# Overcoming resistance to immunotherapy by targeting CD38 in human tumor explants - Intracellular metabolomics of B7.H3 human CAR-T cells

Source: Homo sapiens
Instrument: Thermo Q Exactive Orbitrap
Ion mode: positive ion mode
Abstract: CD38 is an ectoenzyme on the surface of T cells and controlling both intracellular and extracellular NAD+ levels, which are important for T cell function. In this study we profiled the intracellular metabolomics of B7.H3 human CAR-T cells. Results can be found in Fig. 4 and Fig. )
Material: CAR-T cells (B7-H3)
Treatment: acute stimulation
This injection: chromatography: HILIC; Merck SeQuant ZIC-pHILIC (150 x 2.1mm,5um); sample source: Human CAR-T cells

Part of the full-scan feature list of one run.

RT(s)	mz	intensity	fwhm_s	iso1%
120	159.113	4.5e5	12	-
120	220.133	4.0e5	9	-
120	198.053	3.4e5	5	-
120	517.332	2.7e5	9	-
121	307.111	2.1e6	8	13
121	151.098	2.1e6	5	-
121	331.140	1.7e6	13	-
121	154.098	1.5e6	5	-
121	193.109	1.4e6	6	-
121	189.070	1.3e6	7	-
121	123.067	1.2e6	5	-
121	175.098	1.2e6	5	-
121	194.104	1.1e6	6	-
121	167.093	1.1e6	5	-
121	155.093	1.1e6	6	-
121	206.104	9.9e5	8	-
121	156.077	9.9e5	6	-
121	170.093	9.5e5	3	-
121	220.120	9.4e5	7	-
121	169.109	8.8e5	5	-
121	165.077	8.6e5	8	-
121	314.161	8.1e5	22	20
121	178.109	7.9e5	6	-
121	164.093	7.7e5	5	-
121	232.119	7.6e5	5	-
121	398.115	7.4e5	9	-
121	209.092	7.0e5	21	-
121	476.307	6.2e5	12	-
121	202.119	6.2e5	8	-
121	379.070	6.1e5	7	-
121	197.104	5.7e5	19	-
121	91.054	5.5e5	10	-
121	161.043	4.7e5	7	-
121	187.098	4.6e5	27	-
121	228.124	3.9e5	21	-
121	353.117	2.6e5	5	-
121	191.128	2.4e5	8	-
122	259.119	1.4e6	10	12
122	334.140	1.0e6	10	-
122	360.061	7.4e5	9	-
122	302.114	7.2e5	9	-
122	289.212	6.7e5	7	-
122	280.129	5.4e5	25	-
122	274.201	3.5e5	9	-
122	123.081	2.9e5	21	-
122	253.144	2.8e5	10	-
122	177.128	2.8e5	7	-
123	234.087	6.8e5	17	-
123	237.170	5.8e5	8	-
123	183.102	5.0e5	10	-
123	211.072	3.6e5	13	-
123	370.151	2.4e5	8	-
124	313.130	1.7e6	13	20
124	240.232	1.2e6	12	-
124	432.281	1.1e6	10	-
124	269.186	4.2e5	10	-
124	432.311	2.5e5	7	-
126	388.255	1.5e6	9	19
126	361.151	6.8e5	32	-
126	266.173	6.2e5	6	-
126	198.186	4.8e5	17	-
126	252.134	4.6e5	29	-
126	331.109	3.9e5	6	-
126	317.161	3.8e5	9	-
126	450.322	3.2e5	8	-
127	193.144	2.2e6	7	-
127	196.061	7.1e5	8	-
127	215.125	6.3e5	8	-
127	210.170	4.8e5	6	-
127	353.146	4.7e5	8	-
127	223.108	4.0e5	10	-
127	117.091	3.5e5	7	-
127	407.120	3.3e5	5	-
127	111.081	3.0e5	13	-
128	344.228	2.0e6	7	-
128	326.135	1.8e6	13	-
128	312.146	9.7e5	13	-
128	246.243	9.1e5	12	-
128	327.201	4.5e5	6	-
128	427.154	3.3e5	5	-
128	360.119	3.0e5	30	-
129	250.132	2.4e6	8	-
129	218.093	1.7e6	10	-
129	156.139	1.6e6	8	-
129	135.102	1.6e6	7	-
129	303.145	1.1e6	9	-
129	275.150	6.0e5	8	-
129	174.076	5.9e5	7	-
129	100.063	5.4e5	7	-
129	270.085	4.9e5	9	-
129	163.087	4.6e5	10	-
129	287.088	4.4e5	34	-
129	223.154	4.0e5	6	-
130	176.082	2.3e6	19	-
130	315.264	2.1e6	8	-
130	300.202	2.1e6	6	-
130	283.175	1.3e6	6	-
130	155.118	1.1e6	7	-
130	181.061	1.1e6	21	-
130	187.144	1.1e6	15	-
130	212.165	8.2e5	7	-
130	130.086	7.5e5	8	-
130	226.071	6.7e5	8	-
130	276.098	6.3e5	25	-
130	161.092	5.5e5	8	-
130	315.145	5.5e5	20	-
130	400.245	5.3e5	9	-
130	229.109	5.0e5	17	-
130	221.092	4.7e5	34	-
130	329.172	4.4e5	12	-
130	165.103	3.6e5	13	-
130	262.119	3.4e5	8	-
130	140.107	3.2e5	16	-
130	136.076	3.1e5	15	-
130	214.098	3.1e5	8	-
130	154.123	3.1e5	14	-
130	253.119	3.0e5	7	-
130	219.113	2.5e5	8	-
131	197.129	2.0e6	13	-
131	179.093	1.6e6	12	-
131	278.114	1.5e6	41	-
131	340.176	1.4e6	6	-
131	260.134	1.4e6	6	-
131	299.149	1.1e6	8	-
131	338.098	1.1e6	5	-
131	269.101	1.0e6	13	-
131	294.109	9.2e5	45	-
131	255.107	8.4e5	6	-
131	251.103	8.4e5	24	-
131	218.103	8.4e5	8	-
131	281.113	7.6e5	8	-
131	421.136	7.6e5	7	-
131	260.103	7.4e5	15	-
131	181.097	6.9e5	20	-
131	142.123	6.8e5	17	-
131	261.087	6.5e5	12	-
131	194.081	6.4e5	9	-
131	263.114	6.0e5	32	-
131	304.130	6.0e5	10	-
131	204.087	6.0e5	10	-
131	273.135	5.9e5	23	-
131	244.119	5.7e5	16	-
131	321.131	5.6e5	7	-
131	167.118	5.5e5	9	-
131	289.130	5.4e5	14	-
131	305.158	5.2e5	7	-
131	198.113	5.0e5	17	-
131	362.135	5.0e5	13	-
131	324.119	4.9e5	12	-
131	275.114	4.9e5	19	-
131	253.155	4.7e5	9	-
131	167.088	4.5e5	24	-
131	209.139	4.4e5	12	-
131	327.138	4.3e5	14	-
131	246.088	4.3e5	19	-
131	319.140	4.3e5	15	-
131	274.151	3.7e5	8	-
131	298.140	3.7e5	42	-
131	307.188	3.7e5	7	-
131	288.146	3.6e5	14	-
131	363.130	3.4e5	8	-
131	240.098	3.4e5	6	-
131	330.156	3.1e5	43	-
131	195.114	3.1e5	20	-
131	237.160	3.0e5	5	-
131	445.172	3.0e5	5	-
131	211.119	3.0e5	10	-
131	152.107	3.0e5	27	-
131	126.092	2.8e5	8	-
131	328.141	2.8e5	8	-
131	253.082	2.7e5	24	-
131	221.104	2.7e5	16	-
131	377.146	2.5e5	34	-
131	375.130	2.4e5	17	-
133	180.102	2.4e6	7	-
133	269.113	1.7e6	19	16
133	262.151	1.7e6	7	-
133	216.123	1.6e6	8	-
133	322.104	1.6e6	8	-
133	174.149	1.5e6	10	-
133	328.151	1.5e6	15	-
133	284.133	1.2e6	6	22
133	291.145	1.2e6	7	-
133	223.140	1.1e6	5	-
133	528.181	1.0e6	5	-
133	310.213	9.9e5	12	-
133	347.085	9.3e5	10	-
133	256.176	9.0e5	5	-
133	184.170	8.2e5	5	-
133	272.101	7.4e5	7	-
133	238.083	6.4e5	10	-
133	268.093	6.4e5	17	-
133	256.093	5.7e5	25	-
133	341.171	5.3e5	13	-
133	210.076	4.9e5	13	-
133	167.074	4.9e5	13	-
133	249.087	4.7e5	30	-
133	349.151	4.5e5	37	-
133	299.088	4.5e5	37	-
133	145.072	4.2e5	7	-
133	167.107	4.1e5	10	-
133	193.098	4.1e5	23	-
133	304.093	4.1e5	15	-
133	334.159	3.9e5	7	-
133	225.160	3.9e5	10	-
133	323.088	3.8e5	29	-
133	454.111	3.8e5	6	-
133	258.170	3.5e5	10	-
133	359.135	3.3e5	19	-
133	334.125	3.2e5	6	-
133	351.167	3.2e5	8	-
133	263.103	3.0e5	10	-
133	349.114	3.0e5	13	-
133	240.123	2.9e5	6	-
133	154.087	2.9e5	42	-
134	310.104	1.3e6	23	-
134	162.076	8.2e5	10	-
134	423.152	7.2e5	27	-
134	234.097	4.9e5	22	-
134	206.045	4.0e5	17	-
134	191.082	3.6e5	23	-
134	203.093	3.3e5	15	-
134	318.108	3.1e5	8	-
134	173.082	3.1e5	9	-
134	225.124	2.8e5	36	-
134	107.061	2.8e5	13	-
134	257.077	2.6e5	6	-
134	183.124	2.5e5	10	-
135	264.098	3.6e5	39	-
135	214.109	3.0e5	9	-
135	142.061	2.8e5	13	-
135	257.150	2.6e5	31	-
136	321.156	6.0e5	23	-
136	196.097	3.7e5	13	-
136	809.589	2.8e5	12	-
137	211.108	1.9e6	23	-
137	274.092	1.8e6	14	-
137	132.102	1.5e6	29	-
137	180.066	1.0e6	19	-
137	85.076	1.0e6	12	-
137	153.103	9.9e5	17	-
137	200.146	8.0e5	13	-
137	218.212	7.2e5	14	-
137	277.130	6.9e5	32	-
137	244.082	6.5e5	16	-
137	117.066	4.9e5	16	-
137	180.077	4.7e5	19	-
137	189.064	4.6e5	19	-
137	201.040	4.3e5	13	-
137	102.066	3.5e5	23	-
137	261.098	3.3e5	16	-
137	226.108	3.0e5	19	-
137	102.092	2.9e5	81	-
137	228.124	2.7e5	9	-
137	207.077	2.6e5	65	-
138	152.082	1.7e6	20	-
138	217.105	1.3e6	15	-
138	200.056	7.6e5	12	-
138	145.097	5.8e5	20	-
138	308.088	5.4e5	24	-
138	212.150	4.7e5	14	-
138	125.108	4.6e5	23	-
138	305.077	3.3e5	24	-
138	515.171	2.5e5	21	-
138	240.087	2.4e5	20	-
139	342.093	1.1e6	29	-
139	140.034	3.4e5	8	-
141	155.045	1.1e6	13	-
141	233.104	9.7e5	19	-
141	139.123	6.6e5	16	-
141	133.076	6.0e5	27	-
141	211.046	5.3e5	23	-
142	179.082	5.2e5	27	-
142	223.072	3.6e5	16	-
143	241.082	1.9e6	24	13
143	138.079	1.5e6	12	-
143	234.077	1.1e6	27	-
143	283.030	1.1e6	27	-
143	292.092	2.9e5	26	-
143	145.050	2.4e5	15	-
144	178.061	6.3e5	14	-
144	272.151	5.1e5	29	-
144	173.129	3.8e5	21	-
144	293.038	2.9e5	21	-
144	261.048	2.8e5	22	-
145	139.087	1.3e6	54	-
145	171.065	3.5e5	12	-
145	271.112	2.6e5	8	-
146	199.072	1.1e6	19	-
146	178.087	5.5e5	20	-
146	201.076	4.6e5	13	-
146	279.109	4.0e5	29	-
146	220.072	3.5e5	26	-
146	217.059	3.1e5	13	-
146	109.040	2.6e5	10	-
148	203.103	1.9e6	22	-
148	121.076	1.2e6	17	-
148	177.066	7.2e5	27	-
148	154.050	6.8e5	19	-
148	85.040	5.8e5	14	-
148	136.064	5.5e5	15	-
148	271.056	4.3e5	23	-
148	120.068	3.3e5	20	-
148	329.134	3.0e5	20	-
148	190.061	2.9e5	16	-
149	137.082	2.4e6	5	-
149	238.119	2.2e6	20	12
149	169.134	2.2e6	17	11
149	200.092	3.5e5	20	-
149	198.088	3.2e5	20	-
149	204.113	2.7e5	22	-
150	295.093	7.1e5	26	-
150	203.082	6.3e5	20	-
150	277.082	4.9e5	22	-
150	124.076	3.8e5	14	-
150	172.097	3.7e5	55	-
150	203.055	3.0e5	17	-
151	264.108	2.3e6	20	12
151	198.053	2.1e6	10	-
151	236.103	1.5e6	24	-
151	168.089	2.8e5	13	-
151	425.138	2.5e5	19	-
152	127.087	2.0e6	15	-
152	222.053	2.0e6	10	-
152	267.098	1.5e6	20	14
152	255.061	1.3e6	17	17
152	285.108	7.6e5	22	-
152	220.082	6.7e5	13	-
152	174.113	3.3e5	22	-
153	165.066	1.3e6	23	-
153	222.040	7.6e5	15	-
153	317.075	4.4e5	16	-
153	158.081	3.1e5	95	-
153	379.125	3.0e5	27	-
153	240.093	2.7e5	22	-
153	185.056	2.6e5	29	-
153	184.097	2.4e5	10	-
155	85.076	9.0e5	7	-
155	184.072	4.2e5	14	-
155	243.107	3.1e5	16	-
155	213.124	2.6e5	27	-
156	193.109	2.3e6	5	-
156	149.082	1.9e6	5	-
156	155.093	1.8e6	5	-
156	175.098	1.7e6	5	-
156	181.109	1.7e6	5	-
156	156.077	1.7e6	5	-
156	170.093	1.6e6	5	-
156	145.097	1.5e6	5	-
156	123.067	1.5e6	7	-
156	139.098	1.5e6	6	-
156	164.093	1.4e6	6	-
156	205.109	1.4e6	6	-
156	167.093	1.4e6	5	-
156	115.087	1.4e6	6	-
156	202.109	1.3e6	5	-
156	191.093	1.3e6	6	-
156	128.082	1.2e6	5	-
156	165.077	1.2e6	5	-
156	232.119	1.2e6	6	-
156	168.113	1.2e6	5	-
156	138.103	1.2e6	5	-
156	111.092	1.2e6	6	-
156	150.103	1.2e6	5	-
156	206.104	1.2e6	5	-
156	208.120	1.2e6	7	-
156	218.103	1.2e6	7	-
156	177.114	1.1e6	5	-
156	241.119	1.1e6	22	-
156	126.103	1.1e6	5	-
156	184.108	1.1e6	5	-
156	209.104	1.1e6	7	-
156	114.066	1.0e6	7	-
156	178.109	1.0e6	7	-
156	144.113	9.6e5	6	-
156	242.284	9.5e5	27	-
156	153.077	9.2e5	5	-
156	195.088	8.8e5	8	-
156	134.071	8.8e5	7	-
156	219.124	8.7e5	51	-
156	109.076	8.6e5	19	-
156	180.113	7.9e5	5	-
156	161.082	7.8e5	10	-
156	168.078	7.8e5	17	-
156	223.119	7.7e5	9	-
156	187.098	7.7e5	6	-
156	150.066	6.9e5	6	-
156	221.103	6.7e5	8	-
156	129.066	5.9e5	9	-
156	237.135	5.7e5	31	-
156	138.092	4.6e5	17	-
156	108.056	4.5e5	14	-
156	129.102	4.4e5	8	-
156	258.135	4.3e5	39	-
156	123.092	3.9e5	21	-
156	157.072	3.5e5	17	-
156	251.114	3.4e5	27	-
156	228.124	3.4e5	13	-
157	127.050	2.3e6	13	-
157	182.082	1.6e6	14	-
